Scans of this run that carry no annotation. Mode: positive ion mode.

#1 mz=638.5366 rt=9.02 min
#m/z rel_int
636.9980 13.8
636.4907 53.5
635.9920 100.0
635.4920 63.8
629.4570 10.9
627.4798 24.7
626.9815 28.2
619.4432 10.3
608.3182 8.0
561.3903 9.3
447.3476 11.2
436.3607 8.0
424.3259 10.9
369.2487 9.0
365.1389 12.2
337.0997 10.3
335.2627 10.9
327.7629 13.5
299.2413 9.9
283.3185 8.3
269.7199 14.4
233.1730 10.6
227.1271 12.5
173.1846 8.0
173.1525 32.0
117.1178 8.7
115.1142 17.6

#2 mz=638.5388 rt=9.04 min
#m/z rel_int
636.9955 16.0
636.8097 6.0
636.4907 56.0
635.9907 100.0
635.4893 90.6
629.9509 5.6
629.4512 9.2
627.9806 5.8
627.4771 24.1
626.9708 12.3
430.2874 4.0
429.2749 3.7
388.3022 4.0
347.2798 3.4
270.2215 3.5
269.7255 5.3
255.1613 4.0
233.1756 8.2
231.1914 8.1
203.1706 3.9
173.1530 13.3
117.0894 9.5
115.1119 14.2

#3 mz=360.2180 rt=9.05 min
#m/z rel_int
343.1514 1.7
340.3492 2.2
336.2572 2.0
327.2188 2.0
318.0200 2.0
293.1711 2.2
279.2205 2.2
231.1327 2.4
197.1988 2.3
194.1978 2.2
164.0763 15.8
163.0752 100.0
158.9661 2.4
107.9658 2.4
106.0369 4.6
105.0333 35.4

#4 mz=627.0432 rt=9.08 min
#m/z rel_int
625.4655 25.9
625.1243 40.1
624.7950 30.6
623.8180 12.4
623.4692 12.1
619.7806 24.9
619.1222 21.2
423.3586 11.2
405.3134 11.6
359.2581 13.0
347.2792 11.7
330.2383 11.4
328.2570 11.6
327.7598 21.1
301.2159 17.6
299.2391 16.8
298.7396 31.1
291.2146 11.2
289.2375 21.4
272.1952 28.2
269.7176 42.5
243.1753 20.0
241.1980 16.4
233.1747 23.8
231.1945 42.8
174.1550 14.0
173.1534 100.0
115.1109 57.9

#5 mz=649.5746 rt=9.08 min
#m/z rel_int
647.9265 1.8
647.5907 4.1
647.4761 4.7
646.9497 9.0
646.7817 1.8
646.5902 4.5
646.4562 4.1
646.1297 1.7
645.9598 3.0
638.9677 1.8
629.4758 1.9
538.0043 1.7
438.2973 1.7
371.2698 1.8
340.3522 1.7
339.1130 3.2
338.3927 1.9
338.1078 28.1
337.1043 100.0
335.2260 2.1
311.2889 2.9
283.2617 2.5
273.1800 1.9
269.2423 3.8
255.2321 5.7
202.1061 1.7
118.0943 1.7
110.1019 2.3

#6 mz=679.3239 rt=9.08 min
#m/z rel_int
677.4905 4.7
665.4597 3.5
664.4564 10.4
663.4509 11.5
503.3755 3.0
495.2686 8.2
440.2038 2.9
439.1961 13.7
405.3245 2.9
389.2462 3.0
384.1792 2.5
384.1507 3.0
383.1359 7.4
368.1401 2.6
367.1401 5.1
366.1391 20.7
365.1351 100.0
347.2734 3.2
339.1126 2.5
338.1092 15.9
337.1036 56.6
327.7651 2.7
307.7455 2.4
307.1092 2.8
298.7446 3.6
257.7908 2.4
175.1328 3.4
173.1519 5.1

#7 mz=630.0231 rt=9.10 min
#m/z rel_int
628.4775 19.1
627.9771 79.6
627.4753 95.5
626.9780 89.3
444.3414 10.3
388.2807 10.3
371.2448 13.1
330.7399 10.3
330.2388 14.4
327.7570 19.3
309.2210 13.5
301.2165 24.2
299.2393 12.9
298.7401 25.8
291.2197 11.6
289.2326 15.7
283.2654 11.4
272.1955 38.0
270.2202 26.4
269.7190 24.9
243.1750 28.5
233.1763 13.3
231.1944 53.2
214.1559 34.8
174.1568 16.5
173.1527 100.0
117.0893 21.9
115.1112 24.5

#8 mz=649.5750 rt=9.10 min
#m/z rel_int
647.7867 3.5
647.6057 5.4
647.4875 8.1
647.4496 6.7
646.9512 8.3
646.8076 2.6
646.5912 5.8
646.4522 12.5
646.1266 3.2
645.9560 12.5
641.4841 3.5
640.9875 3.1
568.0176 2.1
399.8096 2.0
365.1339 3.1
341.7768 2.1
339.1076 2.9
338.1078 12.3
337.1043 100.0
323.2597 2.8
309.1123 2.2
280.1908 3.6
255.2334 5.7
251.1969 2.1
210.1178 2.0
191.1809 2.1
173.1528 3.5
155.1264 2.0

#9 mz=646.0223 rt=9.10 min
#m/z rel_int
644.4803 100.0
644.1339 44.4
643.4941 31.3
643.4491 22.2
643.1656 27.1
642.9688 27.8
642.4512 77.8
641.9542 21.5
640.9949 38.2
638.4432 65.3
637.9454 27.8
592.0634 18.8
550.8913 22.2
446.8169 23.6
412.3777 19.4
337.1064 70.2
307.1475 25.0
283.2617 22.2
272.1971 20.8
256.2338 27.1
255.2270 76.4
115.1106 22.9

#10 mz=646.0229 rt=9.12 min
#m/z rel_int
646.0207 21.6
644.4808 61.4
644.1438 67.2
643.4830 18.7
642.9456 40.3
642.4602 36.8
641.4941 20.5
640.9915 33.9
639.1318 19.9
638.9471 19.9
638.8082 21.1
638.4622 24.0
637.9390 39.2
637.4860 17.5
637.4366 41.5
636.8120 29.2
412.3684 27.5
411.3611 43.9
389.2462 22.8
347.2791 25.2
337.1030 100.0
283.2615 28.1
255.2302 63.8
231.1940 22.2
173.1523 30.4

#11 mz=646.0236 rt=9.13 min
#m/z rel_int
644.4779 54.6
644.1393 45.4
643.4837 32.3
643.1577 15.4
642.9461 18.1
642.8314 17.3
642.4537 20.0
641.9454 30.4
641.0067 24.2
638.7928 17.7
638.4559 15.8
637.8486 14.6
637.4411 20.4
637.1558 16.2
626.9702 15.4
429.2830 13.9
411.3630 20.4
337.1055 100.0
308.1484 12.7
305.8770 13.1
301.2134 12.3
284.2601 14.6
283.2615 16.2
255.2314 42.3
255.1512 15.4
173.1527 35.8
115.1110 20.0

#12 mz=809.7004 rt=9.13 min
#m/z rel_int
809.7050 36.8
808.0177 32.2
807.5793 47.1
807.2418 25.3
807.0102 26.4
727.9373 27.6
639.4363 26.4
496.3345 28.7
447.2920 31.0
429.2827 25.3
405.8631 25.3
365.1343 67.8
355.0808 28.7
347.2735 26.4
337.0984 25.3
283.2607 85.1
269.2704 31.0
266.2254 25.3
249.2596 34.5
231.1918 48.3
184.2217 31.0
177.0977 25.3
175.1609 27.6
175.1267 25.3
174.1560 26.4
173.1539 100.0
167.1065 26.4
145.1207 28.7

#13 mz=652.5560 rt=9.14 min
#m/z rel_int
651.0070 3.1
650.5082 14.1
650.3082 1.3
650.0074 19.9
649.9513 1.7
649.9181 1.8
649.5067 18.2
649.4288 3.4
648.9283 3.7
648.4260 2.0
644.7918 1.2
641.4869 1.8
641.0048 2.0
627.9819 1.4
627.4760 2.0
621.4653 1.6
539.3008 1.3
437.2906 1.2
407.3887 1.4
365.7928 1.3
365.1366 1.2
339.2857 1.2
339.1107 7.0
338.1080 17.1
337.1039 100.0
232.1983 1.9
116.1149 1.3
115.1101 1.4

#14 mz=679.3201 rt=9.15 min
#m/z rel_int
677.4507 1.6
665.4622 1.5
664.4523 1.8
663.4532 2.2
655.9415 1.3
648.4372 1.4
640.9434 1.8
640.4444 4.4
439.2022 1.2
417.9846 1.1
383.1372 1.6
367.1387 2.3
366.1390 21.8
365.1357 100.0
361.2366 1.2
339.1122 4.0
338.1065 7.0
337.1049 44.8
328.2657 1.3
327.7654 1.2
298.7370 1.6
283.2617 2.0
269.7173 1.4
233.1733 2.6
232.8463 1.3
231.1927 1.5
214.1488 1.3
173.1529 2.3

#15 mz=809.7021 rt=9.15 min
#m/z rel_int
807.6116 28.6
807.5615 66.7
753.5312 33.3
741.3989 32.1
738.4299 34.5
725.4186 46.4
641.4380 26.2
640.4482 67.9
624.9896 27.4
475.7869 32.1
423.3347 28.6
385.2244 25.0
365.1361 36.9
313.2595 27.4
284.2722 56.0
283.2653 100.0
281.2455 31.0
278.7153 29.8
265.2176 27.4
234.1740 27.4
233.1763 46.4
232.1945 45.2
176.1333 27.4
173.1547 76.2
155.1314 31.0
145.1183 31.0
117.0916 25.0
115.1119 76.2

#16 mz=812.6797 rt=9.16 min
#m/z rel_int
811.1235 63.3
810.6165 56.4
810.1168 100.0
809.6082 87.5
808.6865 9.0
801.5914 8.3
662.4806 9.0
640.9421 7.6
603.5504 8.0
597.4555 7.6
575.4149 10.7
430.2803 7.6
407.3197 7.3
401.2940 8.6
366.1391 8.6
365.1396 18.0
283.2615 16.3
243.1832 8.6
233.1691 13.5
203.1618 7.6
199.1661 6.9
178.1125 8.0
173.1524 17.3
133.0826 7.3
117.0905 12.1
116.1144 8.3
115.1125 11.8
99.0811 7.3

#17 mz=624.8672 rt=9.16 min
#m/z rel_int
623.1440 44.0
619.4516 12.6
619.1221 12.8
617.8004 31.4
538.4227 10.4
405.3191 14.4
385.8038 24.8
356.7826 28.9
347.2785 18.0
327.7588 43.3
307.7430 17.1
301.2156 23.5
299.2457 12.2
298.7378 86.4
291.2184 15.6
289.2358 18.5
272.1974 16.8
270.2207 19.5
269.7187 61.6
233.1741 49.5
232.1995 16.3
231.1941 50.8
214.1565 13.9
175.1333 37.9
174.1571 10.9
173.1523 100.0
117.0915 40.3
115.1111 56.7

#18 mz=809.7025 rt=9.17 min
#m/z rel_int
807.5125 53.7
805.2173 26.9
802.1063 32.2
640.9394 38.7
490.0300 27.9
485.3978 26.9
434.3358 31.2
371.2294 46.2
366.1301 46.2
365.1332 80.6
305.2518 25.8
289.2458 25.8
284.2671 48.4
283.2605 65.6
257.2168 26.9
233.1708 30.1
231.1978 43.0
203.1449 25.8
174.1583 35.5
173.1523 86.0
165.1029 27.9
157.1189 25.8
127.0785 26.9
119.0426 26.9
118.0944 27.9
117.0900 100.0
115.1104 41.9
109.1008 29.0

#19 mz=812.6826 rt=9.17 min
#m/z rel_int
811.1208 23.3
810.6188 61.4
810.5185 9.2
810.1178 100.0
809.6155 90.0
809.4863 8.3
808.5472 6.6
801.0859 6.8
792.9023 6.1
580.7021 6.3
503.3179 6.3
497.8288 6.8
445.3118 6.1
429.2831 6.1
366.1389 9.0
365.1372 16.0
291.2111 6.3
283.2626 8.0
279.6922 6.3
233.1699 7.5
231.1970 14.6
229.1991 6.6
215.1276 6.3
202.1600 6.6
174.1568 14.6
173.1548 11.4
117.0898 10.9
115.1117 19.7

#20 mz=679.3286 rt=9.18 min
#m/z rel_int
675.5189 2.7
664.4566 1.9
663.4537 2.1
640.4509 1.9
593.3274 1.9
518.3849 1.8
463.3666 2.0
388.3018 2.1
367.1399 3.8
366.1398 22.1
365.2724 1.8
365.1360 100.0
359.2595 1.9
338.1075 15.4
337.1047 56.4
330.2357 2.1
328.2683 1.8
321.2570 1.9
272.2008 3.3
270.7081 1.9
269.7227 2.6
219.1854 2.2
203.1081 2.1
185.1378 1.9
173.1527 2.7
165.0901 1.9
141.1118 1.8
107.0834 1.9

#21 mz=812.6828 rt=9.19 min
#m/z rel_int
811.1176 25.2
810.6192 47.2
810.5405 5.4
810.1180 91.2
809.6169 100.0
808.6884 5.4
802.1057 5.4
801.1021 5.1
753.3732 3.8
619.4673 4.0
545.3713 3.8
401.2265 3.8
371.2461 4.0
366.1360 6.9
365.1368 18.2
347.2856 4.6
337.1104 4.5
289.2372 4.6
272.1985 3.8
234.1752 4.9
233.1725 8.3
231.1959 7.5
175.1341 6.6
173.1542 13.4
145.1232 4.0
117.0940 6.6
115.1098 12.5
108.0856 4.3

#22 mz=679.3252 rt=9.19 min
#m/z rel_int
677.5007 3.6
675.7648 2.4
665.4597 2.4
664.4570 3.0
663.4596 8.9
655.5905 2.4
640.4277 3.1
638.9443 2.3
439.2003 2.6
436.3310 2.3
368.2461 2.5
367.1399 5.0
366.1375 24.0
365.1360 100.0
339.1109 3.2
338.1086 13.0
337.1047 54.4
309.2782 2.5
289.2303 3.0
283.2638 3.4
269.7217 2.4
247.1643 2.5
243.1743 3.2
233.1747 2.6
214.1503 4.1
173.1536 2.9
117.0885 3.1
99.0891 2.2

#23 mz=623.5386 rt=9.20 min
#m/z rel_int
621.9675 43.2
621.4568 35.6
620.9614 72.6
620.4703 31.5
619.4562 41.1
619.1198 44.5
618.1410 58.9
617.8055 35.6
617.4663 57.5
563.3849 26.7
487.3263 27.4
371.2404 26.7
369.2679 34.3
336.7731 30.8
327.7607 47.3
299.2444 30.1
298.7411 100.0
277.1841 29.5
270.7197 30.1
269.7185 61.7
233.1725 65.8
231.1948 47.3
175.1321 41.8
173.1539 96.6
141.1108 28.1
117.0904 41.1
115.1112 42.5

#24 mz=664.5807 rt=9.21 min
#m/z rel_int
662.8544 47.0
662.4903 53.0
662.1747 90.9
662.0177 66.6
661.8296 66.6
661.4954 63.6
658.9749 77.3
658.4816 66.6
657.8185 51.5
657.0063 53.0
656.8636 63.6
656.8229 47.0
656.0021 100.0
633.4680 53.0
601.4342 45.5
495.2589 56.0
369.2600 60.6
365.1345 100.0
353.0737 54.5
298.7321 54.5
269.7163 65.1
233.1689 86.3
174.1573 66.6
173.1532 68.2
133.0895 43.9
117.0910 69.7
115.1095 53.0
115.0766 86.3

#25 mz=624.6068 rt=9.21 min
#m/z rel_int
622.9429 28.5
621.4379 36.4
619.7947 27.8
619.4544 56.3
619.1172 37.1
618.4644 31.8
618.1276 36.4
617.8071 83.4
617.4656 66.2
371.2369 31.1
356.7754 32.4
328.2599 27.8
327.7699 28.5
299.2356 28.5
298.7426 31.8
291.2147 39.7
272.6973 43.7
269.7164 66.2
243.1764 31.8
231.1964 47.0
214.1531 31.1
175.1332 41.7
173.1533 100.0
117.0906 39.7
115.1121 86.1

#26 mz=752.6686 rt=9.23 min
#m/z rel_int
750.6749 17.9
750.6077 11.8
738.5779 7.8
696.0664 7.4
440.3478 9.1
403.3119 7.1
366.1520 8.1
366.1163 7.4
360.2473 10.5
360.1885 7.4
337.1065 10.5
327.2068 8.1
291.7155 7.4
283.2603 16.2
278.2276 7.8
277.1376 7.1
269.2460 12.8
255.2269 8.1
255.1736 8.8
230.2265 7.4
228.2036 19.3
227.2003 100.0
200.1719 7.1
189.1357 8.1
185.8851 8.4
175.1374 8.4
125.0982 7.4
107.9636 7.4

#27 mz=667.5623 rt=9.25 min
#m/z rel_int
666.0160 21.5
665.8057 5.2
665.6165 5.1
665.5128 48.1
665.3242 4.9
665.1501 5.1
665.0117 88.5
664.5110 100.0
664.1719 4.1
663.8266 6.7
658.9749 10.4
658.4779 4.0
656.9988 7.1
656.4966 6.2
655.9935 22.7
600.4434 4.3
389.2458 6.9
371.2403 8.0
354.0845 5.2
353.0758 4.0
309.2734 3.9
233.1768 5.2
231.1934 4.2
175.1312 8.2
174.1542 4.5
173.1543 16.9
117.0922 6.6
115.1114 7.0

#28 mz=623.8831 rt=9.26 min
#m/z rel_int
621.4352 32.8
621.0931 36.1
620.9714 27.9
620.5474 29.5
620.1266 32.8
619.4531 41.0
619.1207 77.1
618.4665 67.2
617.7972 100.0
617.4608 50.0
570.9185 29.5
563.3776 27.9
365.1400 39.3
337.1083 27.1
327.7613 58.2
298.7451 66.4
293.1742 30.3
272.1920 31.1
231.1948 41.8
214.1518 72.9
199.1683 33.6
175.1318 71.3
173.1506 65.6
133.1056 28.7
117.0888 63.9
115.1099 40.1

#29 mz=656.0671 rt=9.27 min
#m/z rel_int
654.4995 23.6
653.5221 20.5
653.2110 20.5
589.4938 19.9
486.3492 19.2
427.2961 19.9
412.3598 33.5
411.3584 44.1
340.1093 21.7
339.1144 26.7
338.1067 83.2
337.1053 57.1
301.2153 22.4
299.2377 19.2
298.7405 67.7
283.2596 24.8
270.2218 41.6
269.7181 26.7
233.1853 23.6
231.1956 100.0
177.1148 29.8
174.1576 21.7
173.1537 54.6
159.1402 21.1
151.1118 19.2
117.0933 39.7
115.1094 38.5
115.0756 19.9

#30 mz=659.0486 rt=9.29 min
#m/z rel_int
657.4937 20.2
656.9983 43.9
656.5002 100.0
656.0005 81.7
368.7657 8.2
357.2803 10.3
356.7796 8.8
347.2813 13.0
328.7673 9.7
327.7609 22.9
309.2794 11.3
301.2221 9.9
299.2404 11.8
298.7411 11.1
291.2170 9.0
289.2369 14.9
270.2192 8.8
269.7226 16.6
261.2055 9.0
243.1762 13.4
234.1758 8.6
233.1730 20.6
231.1952 22.1
175.1323 12.2
173.1525 58.2
118.0924 8.6
117.0912 23.5
115.1112 36.5

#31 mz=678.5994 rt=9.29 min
#m/z rel_int
676.9676 1.3
676.5963 1.5
676.4689 4.3
675.9824 2.3
675.4761 4.2
674.9822 2.0
655.9784 1.2
640.4601 1.1
495.2603 1.0
405.3275 1.4
368.1475 1.3
367.1424 4.7
366.1403 22.4
365.1362 100.0
361.2260 1.0
339.1066 4.1
338.1086 15.4
337.1048 55.4
321.2476 1.1
311.1438 1.0
285.9516 1.0
283.2612 2.1
243.0976 1.2
231.1944 1.0
115.1091 1.0

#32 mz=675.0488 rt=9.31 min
#m/z rel_int
672.6433 2.7
671.9683 4.3
671.4742 12.2
670.9673 3.5
670.0307 2.5
666.4687 3.7
656.5001 2.4
626.3881 2.4
479.8599 2.4
405.3274 3.5
366.1421 6.8
365.1359 100.0
338.1091 6.2
337.1051 62.0
321.1121 2.6
315.1405 2.4
311.2139 2.5
283.2597 6.2
280.1815 5.3
251.1628 3.5
231.1979 2.7
173.1537 3.5
117.0898 4.3

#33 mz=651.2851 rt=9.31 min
#m/z rel_int
648.4889 3.6
538.4204 3.1
465.3336 3.1
463.3741 3.3
411.3578 3.1
361.2424 3.1
347.2858 4.0
339.1121 7.4
338.1996 4.0
338.1081 23.6
337.1048 100.0
327.7586 4.5
291.2144 3.8
289.2389 3.5
269.7247 4.2
261.1926 3.1
233.1753 4.9
231.1934 4.3
193.1574 2.7
176.1362 4.5
175.1290 5.9
174.1546 4.1
173.1526 14.6
145.1234 2.9
118.0945 2.5
117.0903 7.6
115.1104 4.1
100.0872 2.7

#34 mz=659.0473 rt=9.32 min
#m/z rel_int
657.4964 30.1
656.9981 54.0
656.5010 80.4
655.9963 100.0
401.2321 7.5
356.7811 16.1
347.2816 9.6
330.2375 18.0
328.2661 14.2
327.7637 18.5
301.2179 14.7
299.2405 17.3
298.7400 27.8
289.2355 17.5
272.1966 17.3
270.2205 17.1
269.7193 36.6
243.1761 18.2
233.1760 22.2
232.1969 13.7
231.1955 43.5
214.1552 11.5
176.1336 10.5
175.1333 10.5
174.1570 9.6
173.1536 81.2
117.0911 22.5
115.1114 32.2

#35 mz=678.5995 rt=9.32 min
#m/z rel_int
676.9788 2.0
676.9385 1.5
676.6005 1.8
676.5293 1.3
676.4802 3.1
676.1778 1.7
675.9788 3.8
675.4774 5.1
674.9747 4.5
673.0180 1.2
670.0109 2.9
666.4514 1.4
367.1400 3.3
366.1386 21.7
365.1357 100.0
347.2831 1.3
338.1070 9.6
337.1047 43.6
312.2209 1.2
297.2746 1.4
283.2621 1.3
255.2321 2.1
233.1723 1.7
231.1945 1.3
173.1534 1.6
172.1335 1.3
117.0886 2.5
115.1109 2.0

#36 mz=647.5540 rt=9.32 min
#m/z rel_int
645.7894 2.3
645.4595 7.4
645.1486 3.2
644.8159 3.3
644.7002 1.9
644.6256 2.4
644.5717 2.4
644.4799 3.9
465.3400 4.8
407.2969 2.7
385.7944 2.1
361.2046 1.9
349.3201 1.9
349.2621 5.9
338.1049 8.7
337.1036 100.0
309.2306 2.1
292.2161 2.0
291.2198 2.4
290.2301 1.9
233.1773 2.0
231.1935 5.6
195.1407 1.9
175.1311 4.6
173.1530 10.4
121.0991 2.0
117.0918 1.9
115.1125 2.9

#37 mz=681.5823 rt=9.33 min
#m/z rel_int
680.0269 2.4
679.5863 3.1
679.5314 8.8
679.0263 16.4
678.9520 2.1
678.6248 1.4
678.5270 15.4
678.4536 5.4
677.9493 2.0
675.5068 1.5
670.4976 1.7
670.0157 1.5
655.9962 2.6
551.3345 1.6
438.3392 1.4
424.0018 1.4
367.1406 5.6
366.1397 26.5
365.1356 100.0
338.1064 14.9
337.1041 59.7
255.2341 3.6
233.0801 1.7
205.9685 1.3
185.1296 1.6
173.1527 2.2
117.0888 1.7
115.1104 2.0

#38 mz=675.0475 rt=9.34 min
#m/z rel_int
673.4853 3.9
672.4977 3.9
671.9747 4.6
671.4703 8.0
670.9636 2.6
670.0096 2.9
667.0788 2.0
666.4637 2.1
590.4963 2.9
463.3663 2.0
445.2549 2.0
389.2306 2.0
366.1353 6.4
365.1349 100.0
361.2177 2.0
338.1055 4.1
337.1035 53.8
309.2017 2.9
283.2592 2.8
280.1810 2.1
255.2286 3.2
174.1573 3.1
173.1539 7.0
117.0917 2.8
115.1107 6.1

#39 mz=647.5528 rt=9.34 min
#m/z rel_int
645.9436 1.9
645.7991 3.6
645.4739 4.6
644.8052 1.9
644.4747 2.1
644.1469 3.1
639.4604 2.0
631.4928 2.1
599.4426 2.3
365.1298 2.4
349.2538 2.1
348.2692 2.3
338.1073 10.7
337.2021 1.9
337.1049 100.0
305.1370 2.9
300.2115 1.9
291.2155 3.7
288.1844 2.2
283.2622 2.1
261.2027 1.8
233.1723 5.4
231.1952 6.1
174.1568 4.5
173.1518 10.7
117.0906 4.4
115.1093 7.1
99.0811 2.1

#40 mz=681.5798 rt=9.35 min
#m/z rel_int
680.0262 2.7
679.5948 2.1
679.5275 7.2
679.4471 2.1
679.2515 1.2
679.0247 19.7
678.9531 3.1
678.5252 18.2
678.4480 2.6
677.9556 2.4
677.4445 2.7
676.1556 1.6
670.0141 1.4
655.9851 2.1
367.1398 7.2
366.1383 21.7
365.1362 100.0
339.1049 1.7
338.1054 9.5
337.1042 52.5
301.2122 1.0
255.2341 2.2
243.0991 1.6
233.1762 1.6
231.1937 1.3
173.1554 1.5
115.1135 2.1
115.0770 1.5

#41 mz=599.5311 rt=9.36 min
#m/z rel_int
413.3776 18.4
412.3613 35.6
411.3619 100.0
365.1338 12.3
345.1966 5.7
318.1898 5.4
317.1689 7.3
311.2643 6.6
299.2500 5.4
296.1909 10.4
295.1899 19.3
277.1773 8.7
261.1086 5.4
255.2326 6.6
231.1476 5.2
223.1295 5.2
214.1052 5.7
195.1046 5.7
175.1348 5.4
163.1391 5.4
157.0990 5.7
149.1302 5.7
123.0851 6.1
121.1035 5.7
120.0948 6.6
112.1222 5.7
111.0867 5.9
107.0813 5.4

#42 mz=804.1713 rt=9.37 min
#m/z rel_int
802.6011 41.7
802.0942 50.2
801.6030 82.8
801.1021 82.8
465.3273 11.5
463.3708 11.2
429.2815 9.1
414.8261 15.1
405.3231 9.6
347.2728 11.5
327.7593 9.6
309.2292 10.2
307.2582 10.4
301.7189 9.6
297.2769 9.4
291.2154 13.3
289.2367 10.9
283.2610 31.2
281.2401 9.4
269.7187 20.1
233.1768 39.6
231.1957 58.8
214.1518 13.0
175.1335 30.7
174.1557 11.2
173.1525 100.0
117.0918 39.3
115.1115 59.6

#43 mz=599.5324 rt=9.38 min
#m/z rel_int
597.4724 10.2
458.7771 11.8
413.3700 22.0
412.3632 38.0
411.3616 100.0
408.3385 10.2
393.3484 12.7
366.1447 11.0
365.1323 33.1
317.1727 14.7
296.2448 9.4
296.2015 10.6
295.1924 10.2
275.2972 9.8
271.2087 14.7
268.2341 9.4
240.1814 11.4
233.1711 13.1
225.1535 9.0
221.1500 9.4
213.1085 9.8
175.1400 9.8
173.1539 9.0
157.1288 9.0
147.1203 9.4
141.1145 9.0
115.1123 9.0
111.0804 9.0

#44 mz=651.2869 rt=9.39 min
#m/z rel_int
649.4871 3.7
648.5443 2.8
648.4920 3.1
648.4414 2.9
647.7794 2.4
618.4362 3.0
466.3400 2.4
407.2946 3.4
405.3098 3.0
338.1089 29.8
337.1046 100.0
330.7127 2.5
327.7617 3.9
309.2749 2.7
309.2255 3.0
305.2552 2.6
289.2365 7.1
271.8574 2.6
269.7210 4.5
241.1977 2.5
233.1789 11.9
231.1938 2.9
214.1512 2.7
175.1354 2.5
173.1529 8.3
118.0943 2.7
117.0915 4.5
115.1118 4.3

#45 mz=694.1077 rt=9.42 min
#m/z rel_int
692.5881 57.4
692.5187 68.5
692.0755 48.1
690.5024 64.8
685.5123 85.2
685.0186 51.9
444.3330 44.4
381.1093 79.6
371.2564 46.3
357.2049 46.3
356.7879 48.1
353.0805 81.5
351.2068 40.7
349.2311 48.1
314.2902 40.7
291.2167 51.9
273.1835 42.6
255.2299 77.8
250.9011 40.7
250.1474 44.4
243.9398 77.8
233.1710 68.5
199.1747 40.7
195.1203 40.7
173.1496 100.0
125.0961 46.3
117.0889 66.6
115.1132 50.0

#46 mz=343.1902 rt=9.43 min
#m/z rel_int
341.2749 4.5
327.2190 3.8
311.2156 4.9
309.2040 4.5
293.2120 4.3
292.2027 4.7
291.1904 4.5
267.1513 4.5
261.1112 8.1
258.9770 3.8
237.1441 8.9
227.1645 5.3
195.1215 3.8
182.1179 3.8
177.9723 4.0
166.0958 4.5
164.0791 14.0
163.1101 4.0
163.0754 100.0
161.1293 4.3
149.1022 4.9
149.0609 4.7
141.1133 3.8
139.1528 4.0
105.0320 25.5

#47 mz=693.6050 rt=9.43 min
#m/z rel_int
691.5150 24.5
691.0303 39.2
690.5629 29.4
688.0026 35.3
687.5046 32.4
685.5150 25.5
685.0227 78.4
656.4928 24.5
543.3708 25.5
541.0765 24.5
427.3076 29.4
421.3619 24.5
382.1213 28.4
381.1054 32.4
379.1539 27.5
365.1382 30.4
337.0988 26.5
322.2497 34.3
291.2170 26.5
283.2624 37.3
277.9231 25.5
255.2273 56.9
192.1309 26.5
173.1533 39.2
117.0931 41.2
115.1116 100.0

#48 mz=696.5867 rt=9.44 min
#m/z rel_int
695.0264 22.5
694.8561 5.9
694.5321 67.4
694.0352 100.0
693.5296 95.8
692.9974 7.5
688.0049 6.8
687.4994 10.1
686.0189 6.6
685.5187 6.6
685.0208 12.4
561.4705 6.3
365.1400 8.7
356.7794 6.1
353.0833 9.4
337.0990 12.2
327.7719 6.1
298.7375 6.8
291.2159 8.0
255.2297 8.2
233.1777 8.4
231.1926 9.6
174.1489 6.8
173.1542 10.8
117.0919 18.5
115.1099 11.9
108.0857 5.9

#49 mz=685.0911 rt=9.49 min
#m/z rel_int
683.4973 77.7
682.8352 59.6
682.5120 35.5
681.1839 23.5
429.2955 31.9
367.1371 24.1
366.1396 33.1
365.1319 30.7
356.7782 44.0
347.2881 25.9
339.1009 25.9
338.1110 39.1
328.2603 43.4
327.7634 27.7
299.2395 28.9
298.7356 24.7
289.2382 34.3
282.2851 25.3
272.1920 27.1
269.7218 55.4
233.1736 47.6
231.1946 52.4
176.1387 22.3
175.1307 23.5
174.1574 26.5
173.1523 100.0
117.0909 41.0
115.1114 69.9

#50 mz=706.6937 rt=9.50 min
#m/z rel_int
704.9866 4.0
704.4974 4.6
703.9854 2.8
703.5300 2.2
699.5298 2.6
645.4380 1.9
494.1140 1.9
367.1364 4.9
366.2079 1.8
366.1386 26.4
365.2801 2.6
365.1351 100.0
348.2843 2.4
337.1047 2.2
299.2564 3.0
284.2712 3.1
283.2646 7.7
281.2438 2.3
272.1942 1.8
251.1608 1.9
233.1773 2.7
231.1967 5.5
228.2084 3.2
227.2014 3.1
193.1462 1.9
173.1538 6.0
117.0913 4.5
115.1107 4.7

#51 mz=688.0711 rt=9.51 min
#m/z rel_int
686.5201 20.1
686.1909 12.7
686.0236 84.5
685.5165 79.2
685.0167 100.0
485.3413 13.9
463.3608 17.0
385.8068 13.6
356.7817 12.4
347.2756 24.8
330.2354 21.7
327.7553 13.9
301.7163 15.8
301.2159 14.2
299.2419 18.9
298.7419 32.2
289.2393 33.7
272.1967 14.9
270.2199 12.4
269.7145 30.3
243.1775 22.3
233.1719 23.8
231.1952 54.8
173.1527 92.2
159.1359 16.4
117.0907 48.9
115.1114 52.9
101.0941 13.9

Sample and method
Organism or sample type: Homo sapiens
Instrument: maXis
Preparation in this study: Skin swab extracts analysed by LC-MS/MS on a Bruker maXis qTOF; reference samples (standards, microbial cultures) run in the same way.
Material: skin swab
Dataset: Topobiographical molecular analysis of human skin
